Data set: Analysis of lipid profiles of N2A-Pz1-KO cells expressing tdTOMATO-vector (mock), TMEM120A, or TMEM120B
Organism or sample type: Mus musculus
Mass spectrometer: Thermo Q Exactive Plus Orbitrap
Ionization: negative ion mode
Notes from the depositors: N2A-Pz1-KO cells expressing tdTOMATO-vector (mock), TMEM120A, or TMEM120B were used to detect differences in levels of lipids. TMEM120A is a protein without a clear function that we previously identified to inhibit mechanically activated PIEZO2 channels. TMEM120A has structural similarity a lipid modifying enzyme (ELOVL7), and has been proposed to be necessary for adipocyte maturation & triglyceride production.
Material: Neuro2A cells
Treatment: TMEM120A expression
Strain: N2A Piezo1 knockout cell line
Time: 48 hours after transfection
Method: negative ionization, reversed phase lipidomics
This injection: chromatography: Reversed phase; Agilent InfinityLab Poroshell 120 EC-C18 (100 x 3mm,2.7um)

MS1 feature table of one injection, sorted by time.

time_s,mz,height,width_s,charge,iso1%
777,750.3233,5.4e4,8,-,-
777,890.5162,5.2e4,10,-,-
777,313.1645,4.2e4,9,-,-
778,848.5492,2.1e5,12,-,-
778,722.5350,2.0e5,10,1,47
778,693.4553,2.0e5,8,-,-
778,660.4602,1.2e5,13,-,-
778,852.5638,1.0e5,16,1,48
778,313.0783,5.1e4,10,-,-
778,875.4782,4.7e4,6,-,-
778,289.0324,4.6e4,15,-,-
778,735.4808,4.6e4,6,-,-
778,797.5357,2.3e5,11,-,-
778,366.3456,2.1e5,11,-,-
778,627.5682,1.9e5,12,1,45
778,949.5866,1.3e5,11,-,-
778,839.5670,8.4e4,3,-,-
778,791.5213,8.2e4,5,-,-
778,994.5754,6.7e4,12,-,-
778,375.3085,6.1e4,10,-,-
778,1051.5688,5.9e4,11,-,-
778,651.4071,5.2e4,23,-,-
778,327.1805,4.6e4,6,-,-
778,439.3792,4.1e4,7,-,-
778,748.9446,4.1e4,3,-,-
778,201.9408,4.0e4,10,-,-
779,870.5511,1.8e5,11,-,-
779,730.4730,1.1e5,11,-,-
779,748.4429,1.1e5,7,-,-
779,857.5558,1.0e5,8,-,-
779,710.4629,8.8e4,8,-,-
779,316.2538,7.4e4,13,-,-
779,290.9687,6.9e4,7,-,-
779,338.2391,5.6e4,6,-,-
779,960.0313,5.4e4,11,-,-
779,832.5131,2.1e5,10,-,-
779,429.3756,1.5e5,11,-,-
779,708.5277,9.9e4,12,-,-
779,757.5413,9.4e4,9,-,-
779,407.2832,9.0e4,10,-,-
779,856.5428,4.7e4,5,-,-
779,472.4450,4.6e4,12,-,-
779,847.5365,4.0e4,3,-,-
779,264.1604,3.9e4,4,-,-
779,315.2287,3.9e4,9,-,-
780,499.4001,2.1e5,10,1,33
780,850.5845,8.5e4,9,1,46
780,791.5559,8.0e4,14,-,-
780,734.4774,7.9e4,10,-,-
780,427.3598,6.6e4,5,-,-
780,390.2920,6.2e4,8,-,-
780,970.5312,5.9e4,3,-,-
780,711.4810,5.5e4,8,-,-
780,470.3700,4.6e4,4,-,-
780,433.3323,4.5e4,11,-,-
780,799.5345,4.2e4,17,-,-
780,228.2049,4.1e4,6,-,-
780,824.2398,4.0e4,7,-,-
780,736.4778,2.7e5,12,1,46
780,579.5355,1.8e5,9,1,54
780,824.5468,1.7e5,19,1,50
780,747.9415,9.7e4,8,-,-
780,384.3562,7.3e4,17,-,-
780,926.6356,7.3e4,10,-,-
780,369.3645,7.1e4,15,-,-
780,697.4823,6.4e4,17,-,-
780,472.3861,6.1e4,10,-,-
780,756.4891,6.1e4,7,-,-
780,811.4735,3.9e4,4,-,-
781,686.4777,3.0e5,12,1,55
781,471.3668,8.1e4,9,-,-
781,796.5132,8.1e4,9,-,-
781,449.3610,5.6e4,9,-,-
781,692.4766,5.5e4,12,-,-
781,227.1652,3.9e4,5,-,-
782,764.5596,1.3e5,3,1,62
782,710.4773,1.2e5,9,-,-
782,760.9491,8.4e4,4,-,-
782,829.5703,5.8e4,8,-,-
782,717.4897,5.7e4,13,-,-
782,400.3319,5.1e4,12,-,-
782,398.3322,5.0e4,6,-,-
782,960.5324,4.0e4,8,-,-
782,775.5357,2.5e5,9,-,-
782,409.3110,1.9e5,10,1,26
782,755.4874,1.2e5,6,-,-
782,666.4252,8.4e4,13,-,-
782,257.2397,7.9e4,9,-,-
783,895.5725,1.9e5,7,-,-
783,419.3141,1.2e5,8,1,41
783,894.6010,1.2e5,15,-,-
783,883.5711,6.2e4,9,1,74
783,283.2278,6.1e4,8,-,-
783,688.5493,5.1e4,4,-,-
783,762.2509,4.0e4,6,-,-
783,974.5988,1.0e5,9,-,-
783,851.5663,9.1e4,6,-,-
783,442.3391,7.4e4,8,-,-
783,765.5138,7.0e4,3,-,-
783,819.5411,6.6e4,7,-,-
